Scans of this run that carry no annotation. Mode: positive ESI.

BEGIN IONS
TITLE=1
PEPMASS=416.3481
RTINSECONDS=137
59.064 594
119.085 33
287.062 28
295.198 34
296.197 155
343.130 47
356.226 56
399.191 71
399.248 58
399.343 39
416.349 999
END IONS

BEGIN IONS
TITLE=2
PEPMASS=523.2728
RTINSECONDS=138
59.064 122
184.069 15
235.146 20
331.146 13
403.222 11
455.126 12
462.996 16
463.218 12
463.231 12
463.282 8
523.271 999
END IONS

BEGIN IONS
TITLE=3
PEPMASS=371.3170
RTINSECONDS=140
59.064 848
88.116 180
129.055 204
135.122 100
147.062 233
241.180 239
251.026 61
310.315 135
336.217 70
336.315 211
353.356 144
354.305 199
354.337 999
354.371 181
END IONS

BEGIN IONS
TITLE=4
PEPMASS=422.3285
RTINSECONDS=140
131.072 74
131.089 109
147.115 68
159.122 71
177.115 107
195.122 212
239.229 112
295.235 104
313.270 514
321.208 502
381.222 71
381.239 141
387.306 999
405.301 469
END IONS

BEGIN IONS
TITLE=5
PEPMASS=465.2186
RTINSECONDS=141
119.087 74
195.116 42
197.076 48
208.123 45
220.125 229
223.148 202
225.070 136
235.148 895
237.166 221
281.112 82
313.137 72
331.145 999
465.218 331
END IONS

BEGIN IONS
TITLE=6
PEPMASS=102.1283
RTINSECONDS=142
58.069 83
60.048 695
60.085 181
74.099 61
84.082 31
102.129 999
END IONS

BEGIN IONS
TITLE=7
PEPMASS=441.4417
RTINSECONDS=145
88.113 300
321.210 999
354.342 45
381.232 205
441.438 488
END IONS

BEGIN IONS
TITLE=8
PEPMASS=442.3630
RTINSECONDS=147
59.063 341
88.115 101
89.116 26
117.090 19
321.212 41
322.214 198
323.236 32
327.286 46
355.339 21
382.233 69
384.320 31
407.260 61
425.321 18
442.366 999
END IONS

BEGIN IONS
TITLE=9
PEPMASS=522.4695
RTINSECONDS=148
88.113 355
132.142 59
184.081 58
323.028 72
377.092 50
378.090 103
379.096 228
435.144 69
435.170 90
449.126 127
449.160 70
487.182 28
505.239 361
522.468 999
END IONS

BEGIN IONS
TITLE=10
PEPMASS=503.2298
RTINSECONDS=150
147.020 212
165.030 80
321.026 393
323.221 111
377.094 999
433.152 166
433.164 174
486.329 51
503.236 895
END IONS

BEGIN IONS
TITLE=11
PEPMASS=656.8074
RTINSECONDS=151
525.177 55
527.188 81
581.241 312
582.247 99
583.248 344
584.246 49
637.304 999
638.308 54
639.310 988
640.308 162
654.326 194
656.809 445
END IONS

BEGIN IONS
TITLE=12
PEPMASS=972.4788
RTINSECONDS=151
581.241 159
637.303 999
638.310 54
654.331 399
972.479 297
END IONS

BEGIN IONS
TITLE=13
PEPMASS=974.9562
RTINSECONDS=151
581.245 115
637.305 999
638.311 107
639.311 71
654.332 197
659.289 637
966.443 44
974.958 779
END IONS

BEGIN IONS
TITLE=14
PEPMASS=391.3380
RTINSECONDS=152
149.023 999
167.035 179
195.123 246
279.158 107
391.340 150
END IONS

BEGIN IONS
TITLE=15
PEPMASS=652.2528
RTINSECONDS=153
579.233 109
635.290 999
END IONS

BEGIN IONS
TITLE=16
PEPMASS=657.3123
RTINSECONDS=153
528.187 49
581.240 48
582.246 50
583.246 98
584.251 277
637.306 144
638.308 135
640.314 999
END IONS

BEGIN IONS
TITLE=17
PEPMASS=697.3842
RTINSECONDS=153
525.180 54
581.243 293
637.303 999
END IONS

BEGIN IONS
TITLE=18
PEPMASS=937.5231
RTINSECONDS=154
219.175 261
301.147 68
581.246 73
582.246 91
583.384 573
584.391 299
637.305 999
638.308 525
639.302 135
654.329 345
654.826 67
655.333 213
920.576 114
937.515 55
END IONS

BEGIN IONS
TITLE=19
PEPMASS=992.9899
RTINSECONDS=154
354.339 88
355.339 60
581.245 51
637.302 999
654.330 178
657.321 77
695.360 722
992.998 83
END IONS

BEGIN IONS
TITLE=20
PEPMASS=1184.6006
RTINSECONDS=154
397.200 54
531.274 999
548.301 134
637.304 51
1184.598 395
END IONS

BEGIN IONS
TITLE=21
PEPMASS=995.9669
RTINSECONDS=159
359.345 80
659.286 999
660.290 371
660.323 47
695.355 824
696.358 504
995.979 731
END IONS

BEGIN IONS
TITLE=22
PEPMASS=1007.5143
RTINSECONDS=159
336.326 156
354.335 387
369.298 653
370.301 637
371.306 240
371.364 103
637.302 999
638.314 94
654.326 364
677.255 134
724.409 662
947.516 487
990.621 181
990.652 122
END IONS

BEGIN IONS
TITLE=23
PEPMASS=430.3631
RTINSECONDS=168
59.064 251
88.114 83
115.072 21
185.155 96
296.190 23
311.298 35
347.188 19
384.315 24
384.337 30
395.257 32
413.241 57
413.313 101
413.359 43
430.365 999
END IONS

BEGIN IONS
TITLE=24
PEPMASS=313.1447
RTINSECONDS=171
59.063 107
91.056 652
149.023 999
205.085 316
212.119 44
253.011 52
296.187 63
296.232 139
313.143 518
END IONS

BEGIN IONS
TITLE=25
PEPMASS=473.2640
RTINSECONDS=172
59.063 145
88.077 65
88.113 755
473.264 999
END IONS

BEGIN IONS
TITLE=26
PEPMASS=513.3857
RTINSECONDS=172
89.061 55
133.086 52
155.100 13
177.110 47
221.139 27
327.200 39
328.196 47
384.237 28
392.745 51
451.081 12
453.183 16
496.400 64
504.872 234
513.391 999
END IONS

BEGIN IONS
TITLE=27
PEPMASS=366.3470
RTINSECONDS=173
59.064 882
59.084 69
88.112 370
88.126 74
201.049 150
279.092 999
331.264 67
349.287 213
366.346 972
END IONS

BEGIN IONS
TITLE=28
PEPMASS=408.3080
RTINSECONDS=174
81.020 121
164.105 63
178.121 67
192.137 53
206.150 98
220.166 72
221.175 672
222.182 65
248.163 57
250.177 999
266.173 382
362.303 251
406.294 264
408.308 730
END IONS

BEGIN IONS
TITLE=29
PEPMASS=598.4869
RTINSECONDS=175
59.064 53
88.116 18
89.063 34
133.082 17
133.091 13
212.139 32
213.159 25
299.293 34
371.230 28
455.141 21
538.290 33
539.246 23
581.463 190
598.490 999
END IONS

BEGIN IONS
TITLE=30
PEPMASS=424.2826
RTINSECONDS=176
96.993 30
222.121 21
237.148 373
239.147 49
265.147 23
266.153 116
282.151 20
407.314 31
407.332 18
422.263 91
424.282 999
END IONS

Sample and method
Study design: Glioblastoma stem-like cells (GSC 8-11) were transduced with lentiviral shRNA against ACADM (two hairpins) or a scrambled control to see how lipid levels change when ACADM is knocked down. Each sample was split into four replicates for lipidomics.
Run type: pooled QC
Project: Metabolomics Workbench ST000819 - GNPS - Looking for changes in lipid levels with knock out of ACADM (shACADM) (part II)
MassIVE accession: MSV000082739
